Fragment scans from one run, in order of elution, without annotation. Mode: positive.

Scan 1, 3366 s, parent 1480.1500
m/e | Height
:--- | :---
719.7267 | 100
718.7283 | 83
761.7338 | 73
760.7568 | 55
762.7052 | 19
720.7201 | 19
745.7410 | 19
744.7532 | 16
734.7596 | 15
775.7677 | 14
944.8217 | 11
733.8193 | 11
735.7297 | 10
1420.3213 | 10

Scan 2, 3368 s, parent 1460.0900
m/e | Height
:--- | :---
760.8130 | 100
718.7319 | 83
742.7690 | 34
744.7598 | 13
590.0486 | 9
732.8356 | 9
827.9346 | 8
1401.1683 | 7
762.0066 | 7
858.6862 | 6
783.5995 | 6
811.0281 | 5
786.9653 | 5
784.9330 | 4

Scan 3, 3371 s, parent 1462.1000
m/e | Height
:--- | :---
885.8187 | 100
884.7855 | 90
744.7589 | 71
718.8170 | 49
762.7587 | 35
761.8594 | 35
760.8042 | 35
719.8519 | 29
743.9689 | 18
700.7092 | 9
308.1407 | 8
758.8348 | 7
746.8550 | 7
742.6294 | 6

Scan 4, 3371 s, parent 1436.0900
m/e | Height
:--- | :---
718.7775 | 100
760.8063 | 28
761.6514 | 24
858.9578 | 21
885.7955 | 21
719.7347 | 16
859.8090 | 15
884.7605 | 13
734.5658 | 11
901.8590 | 9
732.9565 | 8
717.8777 | 8
600.8651 | 5
762.9543 | 4

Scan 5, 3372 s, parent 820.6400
m/e | Height
:--- | :---
761.7083 | 100
762.8553 | 61
635.8093 | 44
802.7778 | 40
633.6858 | 21
735.7941 | 21
183.9875 | 17
804.0286 | 14
765.0670 | 14
637.7651 | 13
309.3590 | 9
756.7327 | 9
634.8260 | 8
760.7046 | 8

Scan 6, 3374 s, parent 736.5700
m/e | Height
:--- | :---
184.0727 | 100
185.0764 | 25
186.0770 | 11
124.9994 | 2

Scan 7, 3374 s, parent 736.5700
m/e | Height
:--- | :---
184.1008 | 100
185.1014 | 30
186.1014 | 10

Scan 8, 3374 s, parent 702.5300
m/e | Height
:--- | :---
391.3510 | 100
392.3408 | 65
390.3624 | 56
684.6877 | 35
312.2869 | 18
311.3127 | 13
313.2961 | 10
363.3641 | 4
364.4225 | 3
683.7214 | 3

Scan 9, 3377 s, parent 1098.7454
m/e | Height
:--- | :---
612.6740 | 100
936.8495 | 37
774.7629 | 25
594.6901 | 14
1080.8646 | 6
613.5695 | 2

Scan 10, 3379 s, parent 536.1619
m/e | Height
:--- | :---
299.0607 | 100
281.0501 | 48
149.0444 | 43
415.0350 | 42
344.9752 | 21
167.0548 | 19
359.0273 | 17
221.0835 | 9
223.0627 | 9
239.0940 | 7
341.0165 | 7
340.3199 | 6
225.0423 | 3
503.1067 | 3

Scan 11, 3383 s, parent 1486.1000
m/e | Height
:--- | :---
761.8141 | 100
742.8263 | 84
786.7921 | 48
760.7705 | 47
762.8148 | 39
885.7714 | 24
1284.0913 | 24
718.8608 | 22
744.7317 | 16
768.9444 | 13
769.8658 | 12
725.1407 | 11
812.7325 | 10
784.8618 | 9

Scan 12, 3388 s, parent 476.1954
m/e | Height
:--- | :---
225.0420 | 100
149.0443 | 92
221.0833 | 85
299.0604 | 60
239.0939 | 53
167.0547 | 38
295.1017 | 29
281.0497 | 28
369.1204 | 11
209.0100 | 6
227.0213 | 5
285.0094 | 5
109.1007 | 5
313.1125 | 5

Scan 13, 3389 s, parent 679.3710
m/e | Height
:--- | :---
323.3188 | 100
662.4012 | 78
322.0257 | 40
661.5132 | 21
305.3268 | 17
623.6035 | 13
660.1129 | 4
537.6270 | 4
622.4795 | 3
567.5344 | 2
324.1470 | 2
184.1257 | 2

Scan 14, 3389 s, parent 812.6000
m/e | Height
:--- | :---
184.0475 | 100
185.0264 | 25
627.6400 | 13
185.9941 | 9
725.5765 | 7
207.9268 | 7
605.5973 | 7
714.7172 | 3

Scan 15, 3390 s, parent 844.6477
m/e | Height
:--- | :---
659.7108 | 100
184.0132 | 21
826.8793 | 19
786.7078 | 16
657.6996 | 13
658.7720 | 12
785.5653 | 4
660.8710 | 3

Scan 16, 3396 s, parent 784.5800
m/e | Height
:--- | :---
725.5878 | 100
724.6399 | 99
184.0359 | 83
600.5859 | 22
601.6788 | 16
723.7053 | 10
599.6377 | 4

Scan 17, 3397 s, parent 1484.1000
m/e | Height
:--- | :---
760.7709 | 100
783.7512 | 65
552.5837 | 49
784.8367 | 30
734.7634 | 29
551.7872 | 23
782.7874 | 22
944.8646 | 19
600.9429 | 17
738.1836 | 17
786.6720 | 16
787.8302 | 15
810.8647 | 14
725.4463 | 12

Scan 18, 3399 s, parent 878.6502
m/e | Height
:--- | :---
184.0727 | 100
117.1382 | 99
118.1416 | 27
185.0764 | 8
464.9813 | 2
841.3076 | 2
483.0049 | 2
414.2267 | 2

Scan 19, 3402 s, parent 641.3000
m/e | Height
:--- | :---
283.2622 | 100
585.4051 | 35
529.3428 | 27
284.2653 | 21
255.2305 | 20
311.2935 | 16
622.6585 | 7
95.0851 | 6
267.2653 | 6
340.0060 | 5
109.1002 | 5
623.6531 | 4
578.8576 | 3
226.2164 | 3

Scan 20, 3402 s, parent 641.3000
m/e | Height
:--- | :---
622.8653 | 100
624.3799 | 89
585.5199 | 84
623.7484 | 72
267.2755 | 64
283.2903 | 56
340.2228 | 22
284.2149 | 16
255.2270 | 14
584.7598 | 12
529.5352 | 7
621.9625 | 4
604.6566 | 3
435.4320 | 3

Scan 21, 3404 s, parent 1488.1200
m/e | Height
:--- | :---
787.9116 | 100
786.8947 | 85
885.7046 | 47
910.9191 | 45
810.9561 | 35
782.8552 | 31
700.6337 | 28
884.7303 | 26
911.7664 | 23
718.8756 | 23
788.8804 | 23
746.5222 | 16
785.9263 | 15
758.6622 | 13

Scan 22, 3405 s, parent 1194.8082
m/e | Height
:--- | :---
785.3350 | 100
841.5299 | 87
729.3086 | 80
731.5278 | 62
897.4817 | 52
675.4600 | 46
619.4207 | 35
840.8175 | 30
563.3518 | 21
787.6149 | 13
899.7859 | 10
896.3773 | 10
953.7286 | 9
843.6451 | 9

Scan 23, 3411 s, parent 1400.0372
m/e | Height
:--- | :---
700.6277 | 100
364.3528 | 26
922.8815 | 24
337.3545 | 13
559.6719 | 12
682.6721 | 9
390.2812 | 9
760.7786 | 7
787.7394 | 4
789.1506 | 4
701.4564 | 4
460.3870 | 3
699.3890 | 3
762.8328 | 2

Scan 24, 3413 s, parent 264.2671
m/e | Height
:--- | :---
246.2682 | 100
177.2174 | 80
245.2444 | 46
151.1140 | 43
110.1088 | 38
162.1333 | 34
135.1632 | 28
167.2126 | 26
109.1379 | 23
163.1894 | 23
80.0702 | 23
69.0939 | 21
81.0909 | 17
125.1248 | 15

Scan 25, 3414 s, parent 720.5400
m/e | Height
:--- | :---
184.0726 | 100
579.5229 | 22
185.0762 | 15
186.0768 | 6
578.5189 | 3
95.0852 | 3
577.5181 | 2
124.9992 | 2

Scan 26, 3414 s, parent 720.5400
m/e | Height
:--- | :---
579.6380 | 100
578.7092 | 26
184.0867 | 20
577.6761 | 11
580.2749 | 6
185.0801 | 4

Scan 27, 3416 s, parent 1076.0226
m/e | Height
:--- | :---
762.7498 | 100
806.7480 | 64
1058.8431 | 32
761.7214 | 32
1057.8885 | 32
538.7395 | 32
934.9467 | 29
734.5878 | 29
499.4584 | 28
360.4032 | 26
1043.9231 | 26
498.5337 | 26
943.8787 | 25
735.6483 | 19

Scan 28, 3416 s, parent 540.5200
m/e | Height
:--- | :---
522.5806 | 100
523.3946 | 11
520.6406 | 2

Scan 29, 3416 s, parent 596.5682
m/e | Height
:--- | :---
578.6237 | 100
340.3441 | 84
538.6172 | 71
272.1929 | 49
579.6520 | 35
561.6791 | 34
577.9487 | 30
520.7148 | 17
536.2857 | 15
540.6884 | 12
123.1366 | 12
312.2275 | 11
422.2866 | 11
534.8087 | 10

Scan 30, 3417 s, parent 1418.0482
m/e | Height
:--- | :---
577.6089 | 100
718.5698 | 68
700.6529 | 45
364.2744 | 10
940.9008 | 10
578.5482 | 5
559.5989 | 5
337.3486 | 4
1277.0620 | 3
390.4147 | 2
682.7306 | 2

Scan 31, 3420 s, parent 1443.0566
m/e | Height
:--- | :---
577.5862 | 100
726.6324 | 63
718.5653 | 61
390.2826 | 21
966.8451 | 13
725.7449 | 11
578.5825 | 8
337.3063 | 5
585.5995 | 5
719.6788 | 5
724.6085 | 3
708.7223 | 3
744.7535 | 3
364.2750 | 2

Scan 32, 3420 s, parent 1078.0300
m/e | Height
:--- | :---
592.7308 | 100
1061.0710 | 91
309.3292 | 73
574.7971 | 70
297.3278 | 69
1051.5872 | 40
736.7460 | 39
310.3397 | 35
923.9818 | 30
794.6290 | 28
882.6427 | 27
742.7871 | 27
916.9757 | 26
890.8730 | 25

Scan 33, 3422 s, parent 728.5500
m/e | Height
:--- | :---
391.3255 | 100
390.3278 | 78
392.3193 | 42
338.3141 | 24
710.6610 | 23
337.3186 | 19
709.6664 | 16
339.3324 | 10
389.3524 | 6
388.3065 | 5

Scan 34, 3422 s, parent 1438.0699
m/e | Height
:--- | :---
578.6027 | 100
577.5905 | 77
719.6272 | 60
579.6224 | 54
718.6295 | 49
720.6512 | 39

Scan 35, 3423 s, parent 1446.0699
m/e | Height
:--- | :---
578.6520 | 100
577.7561 | 68
727.6895 | 68
719.6871 | 63
579.6612 | 44
718.7502 | 39
726.6310 | 38
728.7181 | 36
720.7112 | 30
390.3728 | 28
969.0643 | 18
391.4251 | 15
967.9817 | 10
586.7469 | 9

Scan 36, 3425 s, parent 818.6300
m/e | Height
:--- | :---
633.6984 | 100
632.8485 | 21
800.7612 | 14
760.7045 | 12
184.0768 | 11
631.6678 | 10
677.6804 | 7
759.8049 | 5
246.1889 | 4
634.6536 | 3
761.7955 | 2

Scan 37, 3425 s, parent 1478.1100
m/e | Height
:--- | :---
760.6876 | 100
718.7667 | 14
786.6235 | 10
390.4228 | 9
1419.2458 | 8
727.7088 | 7
734.7091 | 6
943.9513 | 5
751.8372 | 5
744.7085 | 5
761.7740 | 4
717.7404 | 4
774.7968 | 4
1000.0118 | 3

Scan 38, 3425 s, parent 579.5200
m/e | Height
:--- | :---
265.2627 | 100
266.2528 | 96
239.2426 | 51
240.2553 | 45
504.6079 | 30
248.2854 | 23
247.2483 | 20
322.3188 | 20
267.2253 | 18
321.3031 | 14
135.0994 | 13
137.0959 | 11
149.1187 | 9
561.7292 | 9

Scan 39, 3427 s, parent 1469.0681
m/e | Height
:--- | :---
603.6160 | 100
744.6265 | 58
726.6704 | 50
752.7816 | 25
390.3846 | 24
751.7271 | 23
578.5851 | 17
750.5056 | 14
992.9873 | 13
577.6920 | 10
719.7397 | 9
579.7135 | 7
611.8164 | 7
337.3003 | 5

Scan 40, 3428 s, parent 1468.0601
m/e | Height
:--- | :---
750.5915 | 100
577.6005 | 66
718.5884 | 41
390.3198 | 26
627.7111 | 21
768.7488 | 13
966.8676 | 13
361.2868 | 9
700.6959 | 6
742.8009 | 5
603.7356 | 5
609.6334 | 5
601.7340 | 4
732.7786 | 4

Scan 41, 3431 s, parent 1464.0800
m/e | Height
:--- | :---
604.6776 | 100
603.7023 | 63
578.6557 | 57
745.6960 | 55
605.6962 | 45
577.6306 | 45
746.6765 | 43
744.6776 | 41
579.6245 | 40
719.6515 | 39
718.7830 | 27
720.6873 | 20
718.0636 | 4

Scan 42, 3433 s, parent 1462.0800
m/e | Height
:--- | :---
603.6288 | 100
577.6042 | 65
744.6443 | 59
718.6574 | 44
743.7610 | 5
717.3583 | 2

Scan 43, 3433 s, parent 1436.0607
m/e | Height
:--- | :---
577.5176 | 100
1298.6703 | 17
1269.7206 | 11
684.4117 | 7
697.6558 | 6
343.3971 | 6
367.7293 | 6
1297.3884 | 6
1162.3639 | 5
596.7803 | 5
1245.7367 | 5
851.2833 | 5
885.7942 | 5
226.2317 | 5

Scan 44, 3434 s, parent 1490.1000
m/e | Height
:--- | :---
604.6353 | 100
745.6779 | 60
603.6416 | 59
605.6257 | 39
744.6490 | 32
746.6696 | 29

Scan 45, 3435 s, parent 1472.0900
m/e | Height
:--- | :---
604.6742 | 100
603.7312 | 69
745.7415 | 60
727.6738 | 48
605.6899 | 44
746.6669 | 40
728.7019 | 32
744.7014 | 29
726.6686 | 27
390.3124 | 14
993.9531 | 11
391.3857 | 11
994.9447 | 11
586.4438 | 7

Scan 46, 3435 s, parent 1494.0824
m/e | Height
:--- | :---
760.7715 | 100
734.7150 | 69
751.6616 | 51
603.6722 | 43
761.7496 | 40
750.6832 | 39
745.7625 | 33
744.7070 | 27
604.6537 | 26
768.6769 | 23
735.7876 | 23
390.3943 | 23
769.7805 | 22
627.6609 | 21

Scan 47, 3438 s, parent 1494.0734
m/e | Height
:--- | :---
750.6836 | 100
603.6334 | 99
760.7012 | 59
744.6949 | 53
734.6954 | 48
768.7421 | 26
627.6561 | 23
390.4019 | 22
761.6874 | 16
992.9178 | 14
732.7978 | 13
748.7906 | 12
774.8163 | 11
733.7797 | 11

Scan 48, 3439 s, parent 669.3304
m/e | Height
:--- | :---
295.2816 | 100
652.4120 | 90
340.0409 | 32
651.7686 | 26
650.8339 | 10
277.2895 | 10
650.1785 | 2

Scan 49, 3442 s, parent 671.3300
m/e | Height
:--- | :---
654.2919 | 100
295.3500 | 49
296.3155 | 26
297.3288 | 23
652.6304 | 12
340.0698 | 10
342.1555 | 10
341.1637 | 7
615.8758 | 4
279.2986 | 3
634.8221 | 3
636.7168 | 3
651.3585 | 2

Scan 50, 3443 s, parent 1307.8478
m/e | Height
:--- | :---
1017.0322 | 100
1015.9712 | 49
787.0327 | 19
1264.8973 | 13
1291.1625 | 12
723.9554 | 12
521.7698 | 11
812.8190 | 11
1250.1812 | 10
770.8376 | 8
944.0084 | 7
605.4113 | 6
553.7606 | 6
1017.7542 | 4

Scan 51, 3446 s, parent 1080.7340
m/e | Height
:--- | :---
1062.9154 | 100
576.6788 | 36
918.6764 | 15
900.8579 | 12
594.7229 | 7
738.8201 | 6
1064.0287 | 4
756.6307 | 4
558.7118 | 4
264.3339 | 3

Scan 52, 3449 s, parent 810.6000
m/e | Height
:--- | :---
184.0256 | 100
751.6481 | 72
750.6581 | 40
630.7290 | 19
627.5913 | 11
626.6176 | 8
648.7255 | 6
749.6968 | 3
184.8446 | 3
792.8390 | 2

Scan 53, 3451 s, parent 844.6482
m/e | Height
:--- | :---
184.0725 | 100
844.6373 | 15
104.1061 | 13
281.2489 | 7
542.9997 | 7
355.9516 | 7
755.7858 | 6
554.9894 | 6
496.3250 | 6
283.0463 | 6
102.9541 | 6
211.1864 | 6
522.2878 | 6
303.8173 | 5

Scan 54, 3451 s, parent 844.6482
m/e | Height
:--- | :---
659.7302 | 100
786.7991 | 39
658.8157 | 12
826.8546 | 6
657.7241 | 6
184.2174 | 6
309.3740 | 4
589.6447 | 3
504.7675 | 3
786.0082 | 2

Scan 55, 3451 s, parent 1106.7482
m/e | Height
:--- | :---
1089.0793 | 100
283.3055 | 40
578.8403 | 35
391.0707 | 30
601.6164 | 29
620.6471 | 29
1074.8859 | 26
875.7589 | 23
474.4122 | 18
1019.2560 | 17
598.4641 | 16
546.4637 | 13
323.4003 | 10
1077.0956 | 10

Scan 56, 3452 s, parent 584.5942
m/e | Height
:--- | :---
566.7167 | 100
528.4960 | 25
510.6775 | 24
527.4573 | 13
524.6848 | 11
299.3698 | 11
538.7071 | 7
522.7082 | 5
454.5575 | 5
548.7067 | 4
480.6769 | 4
567.6978 | 4
478.6918 | 4
506.7203 | 4

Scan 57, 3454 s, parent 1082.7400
m/e | Height
:--- | :---
1064.9189 | 100
578.7654 | 17
577.6898 | 15
576.5814 | 6
920.8051 | 5
559.8011 | 4
1065.7291 | 4
901.8524 | 4
902.9078 | 4
741.0554 | 4
758.9366 | 3
919.5652 | 3
744.5619 | 3
297.2618 | 3

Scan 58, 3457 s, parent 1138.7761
m/e | Height
:--- | :---
1120.9723 | 100
1027.2413 | 48
652.9042 | 44
341.3117 | 39
1078.9459 | 38
536.4858 | 34
977.0610 | 32
702.5266 | 28
311.3049 | 28
1090.0435 | 27
720.6379 | 26
1095.0833 | 24
1051.3298 | 20
634.7720 | 19

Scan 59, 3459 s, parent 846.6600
m/e | Height
:--- | :---
184.0848 | 100
828.8430 | 16
661.8635 | 10
787.7753 | 3
788.7004 | 3
829.9457 | 3
556.6990 | 3

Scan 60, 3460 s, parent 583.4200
m/e | Height
:--- | :---
527.3633 | 100
583.4255 | 49
471.3008 | 19

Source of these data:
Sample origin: Homo sapiens
Instrument: LTQ Orbitrap Velos
Study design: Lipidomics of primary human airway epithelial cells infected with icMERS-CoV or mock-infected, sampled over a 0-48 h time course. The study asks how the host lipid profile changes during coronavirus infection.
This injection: method: lipidomics LC-MS/MS positive mode, HSS T3 column, LTQ Orbitrap Velos; treatment: mock infection; time: 36 h; material: primary human airway epithelial cells
Title: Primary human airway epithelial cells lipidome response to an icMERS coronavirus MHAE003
